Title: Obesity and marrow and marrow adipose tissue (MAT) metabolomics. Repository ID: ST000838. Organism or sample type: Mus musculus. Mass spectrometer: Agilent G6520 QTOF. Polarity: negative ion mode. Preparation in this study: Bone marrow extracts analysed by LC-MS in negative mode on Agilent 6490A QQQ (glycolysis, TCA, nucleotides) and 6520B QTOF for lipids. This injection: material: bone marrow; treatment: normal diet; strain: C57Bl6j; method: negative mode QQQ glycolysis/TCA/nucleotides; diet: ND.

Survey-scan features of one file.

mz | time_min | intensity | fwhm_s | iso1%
310.904 | 21.54 | 1.8e3 | 5 | 35
247.042 | 21.54 | 1.7e3 | 7 | -
292.893 | 21.54 | 1.6e3 | 7 | -
433.297 | 21.54 | 1.6e3 | 5 | -
258.922 | 21.54 | 1.5e3 | 8 | -
191.021 | 21.54 | 1.3e3 | 5 | -
407.281 | 21.54 | 1.3e3 | 6 | -
174.951 | 21.54 | 1.2e3 | 7 | -
325.020 | 21.54 | 1.2e3 | 6 | -
504.001 | 21.54 | 1.1e3 | 6 | -
128.035 | 21.56 | 4.2e3 | 6 | -
281.250 | 21.56 | 1.5e3 | 6 | -
255.234 | 21.89 | 4.7e3 | 12 | 20
283.265 | 21.89 | 4.1e3 | 13 | 26
233.925 | 21.89 | 2.3e3 | 12 | -
558.067 | 21.89 | 2.2e3 | 12 | 17
407.283 | 21.89 | 1.5e3 | 12 | -
281.249 | 21.89 | 1.4e3 | 12 | 27
675.251 | 21.89 | 1.2e3 | 11 | -
175.043 | 21.91 | 3.8e3 | 12 | -
310.903 | 21.91 | 1.9e3 | 13 | -
661.750 | 21.91 | 1.5e3 | 9 | 70
463.271 | 21.91 | 1.4e3 | 9 | -
287.911 | 21.91 | 1.2e3 | 13 | -
461.270 | 21.92 | 3.0e3 | 12 | -
258.922 | 21.92 | 1.9e3 | 12 | 24
325.020 | 21.92 | 1.9e3 | 12 | 24
207.070 | 21.92 | 1.2e3 | 12 | -
503.276 | 21.92 | 1.2e3 | 10 | -
306.077 | 21.94 | 3.1e3 | 12 | -
210.932 | 21.94 | 2.8e3 | 11 | -
364.890 | 21.94 | 2.1e3 | 14 | 23
433.297 | 21.94 | 1.4e3 | 12 | -
154.947 | 21.96 | 3.6e3 | 11 | -
288.910 | 21.96 | 3.6e3 | 12 | -
487.284 | 21.96 | 3.4e3 | 12 | 36
336.898 | 21.96 | 1.5e3 | 13 | 36
230.532 | 21.96 | 1.4e3 | 9 | -
108.902 | 21.96 | 1.2e3 | 12 | -
338.994 | 21.97 | 2.3e3 | 6 | -
292.893 | 21.97 | 2.0e3 | 12 | -
230.530 | 21.99 | 2.2e3 | 7 | -
336.901 | 21.99 | 2.0e3 | 11 | -
234.922 | 21.99 | 1.9e3 | 12 | -
247.042 | 21.99 | 1.6e3 | 13 | -
484.050 | 21.99 | 1.6e3 | 8 | -
174.953 | 21.99 | 1.6e3 | 11 | -
749.251 | 22.01 | 2.5e3 | 6 | 38
374.122 | 22.01 | 2.1e3 | 8 | -
500.023 | 22.01 | 1.2e3 | 6 | -
463.264 | 22.02 | 1.3e3 | 5 | -
489.570 | 22.39 | 1.9e3 | 9 | -
288.911 | 22.40 | 1.5e3 | 25 | -
490.068 | 22.47 | 1.5e3 | 10 | -
478.556 | 22.50 | 1.5e3 | 12 | -
478.058 | 22.59 | 1.4e3 | 17 | -
128.035 | 22.92 | 3.6e3 | 5 | -
288.910 | 22.92 | 3.5e3 | 5 | -
175.044 | 22.92 | 2.3e3 | 5 | -
310.903 | 22.92 | 2.3e3 | 8 | -
433.297 | 22.92 | 1.2e3 | 4 | -
312.905 | 22.92 | 1.1e3 | 5 | -
366.888 | 22.92 | 1.1e3 | 6 | -
207.068 | 22.92 | 1.1e3 | 5 | -
255.233 | 22.93 | 4.0e3 | 4 | 17
283.265 | 22.93 | 3.4e3 | 5 | -
154.947 | 22.93 | 3.1e3 | 5 | -
487.283 | 22.93 | 3.0e3 | 5 | 33
461.269 | 22.93 | 2.6e3 | 7 | -
364.891 | 22.93 | 2.2e3 | 4 | -
306.078 | 22.93 | 2.2e3 | 5 | -
234.922 | 22.93 | 2.0e3 | 6 | -
210.932 | 22.93 | 2.0e3 | 8 | -
258.922 | 22.93 | 1.9e3 | 7 | -
292.891 | 22.93 | 1.9e3 | 5 | -
233.924 | 22.93 | 1.8e3 | 6 | -
336.901 | 22.93 | 1.7e3 | 4 | -
281.251 | 22.93 | 1.5e3 | 8 | -
325.019 | 22.93 | 1.5e3 | 4 | -
174.953 | 22.93 | 1.3e3 | 6 | -
558.065 | 22.93 | 1.3e3 | 7 | -
247.042 | 22.93 | 1.3e3 | 5 | -
370.868 | 22.93 | 1.2e3 | 8 | -
426.021 | 22.93 | 1.2e3 | 9 | -
287.912 | 22.93 | 1.2e3 | 4 | -
59.014 | 23.88 | 1.7e3 | 6 | -
288.911 | 24.04 | 1.2e3 | 22 | -
59.015 | 24.11 | 2.7e3 | 9 | -
255.233 | 24.14 | 1.5e3 | 21 | -
283.266 | 24.14 | 1.3e3 | 10 | -
128.035 | 24.14 | 1.2e3 | 30 | -
292.892 | 24.14 | 1.2e3 | 4 | -
255.232 | 24.21 | 1.6e3 | 5 | -
310.903 | 25.11 | 1.1e3 | 26 | -
59.014 | 25.17 | 2.2e3 | 4 | -
283.264 | 25.26 | 1.1e3 | 28 | -
336.900 | 25.29 | 1.6e3 | 37 | -
59.014 | 25.64 | 2.0e3 | 9 | -
283.264 | 25.77 | 1.7e3 | 21 | -
234.923 | 25.89 | 2.3e3 | 60 | -
59.014 | 25.94 | 2.3e3 | 6 | -
258.921 | 26.08 | 2.2e3 | 64 | -
207.070 | 26.08 | 1.3e3 | 57 | -
173.958 | 26.10 | 1.3e3 | 62 | -
292.892 | 26.18 | 3.1e3 | 63 | -
233.925 | 26.18 | 2.4e3 | 62 | -
247.042 | 26.18 | 1.2e3 | 21 | -
336.899 | 26.23 | 3.0e3 | 66 | -
255.234 | 26.23 | 2.8e3 | 57 | -
306.077 | 26.27 | 1.5e3 | 63 | -
248.973 | 26.28 | 3.6e3 | 67 | -
310.902 | 26.28 | 3.0e3 | 60 | 33
59.014 | 26.30 | 1.7e3 | 10 | -
208.935 | 26.32 | 4.8e3 | 65 | -
288.910 | 26.32 | 4.5e3 | 61 | -
283.265 | 26.32 | 2.8e3 | 63 | 27
154.947 | 26.33 | 4.4e3 | 61 | -
312.906 | 26.33 | 1.8e3 | 67 | 28
370.870 | 26.33 | 1.6e3 | 61 | 38
287.913 | 26.33 | 1.6e3 | 56 | -
175.043 | 26.37 | 3.3e3 | 61 | -
128.035 | 26.37 | 2.3e3 | 44 | -
174.955 | 26.37 | 1.2e3 | 64 | -
364.890 | 26.40 | 3.1e3 | 61 | -
210.932 | 26.40 | 2.3e3 | 63 | -
396.866 | 26.40 | 1.9e3 | 63 | 42
366.888 | 26.40 | 1.5e3 | 66 | -
247.041 | 26.43 | 1.2e3 | 23 | -
489.281 | 26.95 | 1.2e3 | 13 | -
258.920 | 27.01 | 1.1e3 | 13 | -
283.266 | 27.10 | 3.2e3 | 15 | -
380.978 | 27.10 | 1.4e3 | 15 | -
154.947 | 27.36 | 3.2e3 | 170 | -
311.170 | 27.36 | 2.6e3 | 10 | 25
421.228 | 27.36 | 1.5e3 | 23 | -
312.909 | 27.36 | 1.1e3 | 26 | -
461.271 | 27.38 | 3.5e3 | 109 | 34
256.238 | 27.38 | 2.0e3 | 15 | -
325.186 | 27.38 | 1.9e3 | 7 | -
407.283 | 27.38 | 1.8e3 | 16 | 34
525.667 | 27.38 | 1.1e3 | 8 | 63
487.285 | 27.39 | 4.5e3 | 138 | 30
433.298 | 27.39 | 2.2e3 | 42 | 35
463.270 | 27.43 | 1.8e3 | 90 | -
503.278 | 27.43 | 1.6e3 | 74 | -
501.669 | 27.43 | 1.4e3 | 9 | 34
488.285 | 27.54 | 1.4e3 | 72 | -
327.017 | 27.87 | 1.2e3 | 37 | -
366.888 | 27.89 | 1.4e3 | 177 | -
173.958 | 28.04 | 1.1e3 | 109 | -
336.900 | 28.06 | 1.8e3 | 50 | -
312.907 | 28.09 | 1.5e3 | 76 | -
470.258 | 28.12 | 1.1e3 | 107 | -
396.867 | 28.14 | 1.1e3 | 41 | -
249.034 | 28.16 | 1.5e3 | 25 | -
339.036 | 28.19 | 1.2e3 | 50 | -
258.922 | 28.26 | 2.1e3 | 180 | -
325.020 | 28.27 | 2.3e3 | 76 | 18
503.278 | 28.32 | 1.8e3 | 81 | -
370.870 | 28.37 | 1.1e3 | 71 | -
306.076 | 28.47 | 1.1e3 | 64 | -
433.297 | 28.64 | 1.2e3 | 45 | -
327.018 | 28.79 | 1.1e3 | 38 | -
249.032 | 29.02 | 2.1e3 | 56 | -
327.018 | 29.27 | 1.2e3 | 84 | -
287.913 | 29.40 | 1.5e3 | 136 | -
274.053 | 29.48 | 1.2e3 | 79 | -
345.090 | 29.70 | 1.1e3 | 127 | -
339.035 | 29.73 | 1.2e3 | 139 | -
287.913 | 29.81 | 1.6e3 | 136 | -
279.234 | 30.10 | 1.2e3 | 191 | -
284.269 | 30.54 | 1.5e3 | 155 | -
327.021 | 30.71 | 1.1e3 | 15 | -
312.907 | 30.98 | 1.4e3 | 12 | -
461.270 | 31.16 | 1.2e3 | 62 | 46
253.218 | 31.19 | 1.1e3 | 206 | -
327.017 | 31.75 | 1.3e3 | 68 | -
311.169 | 31.77 | 1.2e3 | 5 | -
421.226 | 31.79 | 1.8e3 | 6 | -
366.888 | 31.80 | 1.2e3 | 161 | -
274.053 | 31.82 | 1.1e3 | 93 | -
327.018 | 31.90 | 1.1e3 | 114 | -
249.976 | 32.24 | 1.1e3 | 50 | -
258.922 | 32.29 | 1.7e3 | 249 | -
312.907 | 32.47 | 1.3e3 | 205 | -
366.890 | 32.63 | 1.2e3 | 11 | -
253.218 | 33.25 | 1.3e3 | 45 | -
249.975 | 33.38 | 1.2e3 | 64 | -
176.046 | 33.63 | 1.4e3 | 30 | -
249.977 | 33.91 | 1.1e3 | 16 | -
253.219 | 33.94 | 1.2e3 | 47 | -
292.896 | 34.18 | 1.1e3 | 11 | -
325.019 | 34.21 | 2.4e3 | 17 | -
249.976 | 34.56 | 1.5e3 | 35 | -
312.907 | 34.59 | 1.1e3 | 10 | -
339.034 | 34.69 | 1.1e3 | 25 | -
